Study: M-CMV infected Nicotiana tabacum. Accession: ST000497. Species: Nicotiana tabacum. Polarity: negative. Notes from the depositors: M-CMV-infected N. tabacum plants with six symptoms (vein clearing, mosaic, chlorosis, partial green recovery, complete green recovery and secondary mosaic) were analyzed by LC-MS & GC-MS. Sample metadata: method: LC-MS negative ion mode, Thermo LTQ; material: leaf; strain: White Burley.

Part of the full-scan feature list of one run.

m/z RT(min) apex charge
861.7 5.54 6.4e3 -
748.6 5.55 6.4e3 1
675.3 5.55 4.6e4 1
483.4 5.55 3.1e4 -
461.5 5.55 1.2e4 -
409.5 5.55 9.5e3 -
863.0 5.55 7.5e3 -
712.0 5.56 9.1e3 -
92.0 5.56 8.2e3 -
489.3 5.56 7.7e3 -
286.5 5.57 1.1e5 1
285.5 5.57 3.2e4 -
301.4 5.57 1.2e4 -
329.4 5.57 6.7e3 -
396.4 5.58 1.5e4 1
804.7 5.58 1.3e4 1
871.3 5.58 7.0e3 -
255.3 5.59 2.6e6 1
473.5 5.59 5.5e5 1
534.8 5.59 2.0e5 1
918.5 5.59 2.1e4 -
509.5 5.59 1.1e4 -
875.7 5.59 1.0e4 1
877.5 5.59 9.5e3 -
510.4 5.59 7.9e3 -
587.3 5.59 7.1e3 -
601.1 5.59 7.1e3 -
917.6 5.59 6.6e3 -
513.3 5.59 2.0e4 -
848.3 5.59 8.7e3 -
697.5 5.59 6.9e3 1
495.4 5.61 1.1e4 1
789.6 5.62 1.5e4 -
281.3 5.63 5.0e5 1
873.6 5.63 2.3e4 -
485.5 5.63 1.3e4 -
677.2 5.63 9.1e3 1
562.7 5.63 8.5e3 -
667.5 5.63 7.7e3 -
663.8 5.63 6.3e3 -
349.1 5.64 3.6e4 1
884.9 5.64 8.1e3 -
263.4 5.64 7.4e3 -
437.4 5.64 6.8e3 1
331.4 5.66 2.8e5 -
348.5 5.66 9.4e3 -
219.2 5.66 1.3e5 1
404.5 5.66 3.5e4 -
302.6 5.66 3.0e4 1
499.5 5.66 2.2e4 -
299.3 5.66 2.0e4 1
406.7 5.66 1.6e4 1
761.7 5.66 1.6e4 -
661.8 5.66 9.4e3 -
476.6 5.66 9.3e3 -
301.6 5.66 9.2e3 -
411.2 5.67 7.4e3 -
373.0 5.68 1.0e4 -
336.5 5.69 4.0e4 1
660.8 5.69 1.5e4 -
663.0 5.69 1.3e4 1
269.4 5.69 4.2e4 1
938.6 5.69 3.7e4 -
412.0 5.69 2.6e4 1
816.2 5.69 2.3e4 -
485.6 5.69 1.7e4 1
398.1 5.69 1.4e4 -
594.0 5.69 1.2e4 1
397.4 5.69 6.4e3 -
400.0 5.69 6.3e3 -
332.4 5.70 7.3e4 -
887.2 5.70 1.5e4 -
520.6 5.70 9.4e3 -
772.8 5.71 1.2e5 -
940.6 5.71 1.0e4 -
367.6 5.71 7.4e3 -
773.4 5.71 9.8e5 1
513.3 5.71 4.2e4 1
816.8 5.71 2.6e4 1
936.8 5.71 9.0e3 -
937.5 5.72 5.5e4 -
620.8 5.72 3.2e4 -
815.8 5.72 2.6e4 -
668.7 5.72 8.1e3 -
354.9 5.72 7.6e3 -
859.4 5.72 7.6e3 -
499.6 5.73 4.4e4 1
939.6 5.73 2.2e4 -
400.4 5.73 8.8e3 -
680.9 5.73 8.1e3 -
639.2 5.73 7.1e3 -
655.6 5.73 7.1e3 1
666.4 5.73 6.8e3 -
407.4 5.73 9.9e3 -
355.1 5.73 7.9e3 -
711.0 5.74 1.3e4 -
665.1 5.74 1.1e4 -
653.5 5.74 8.3e3 -
696.9 5.74 7.6e3 1
186.1 5.75 2.7e4 -
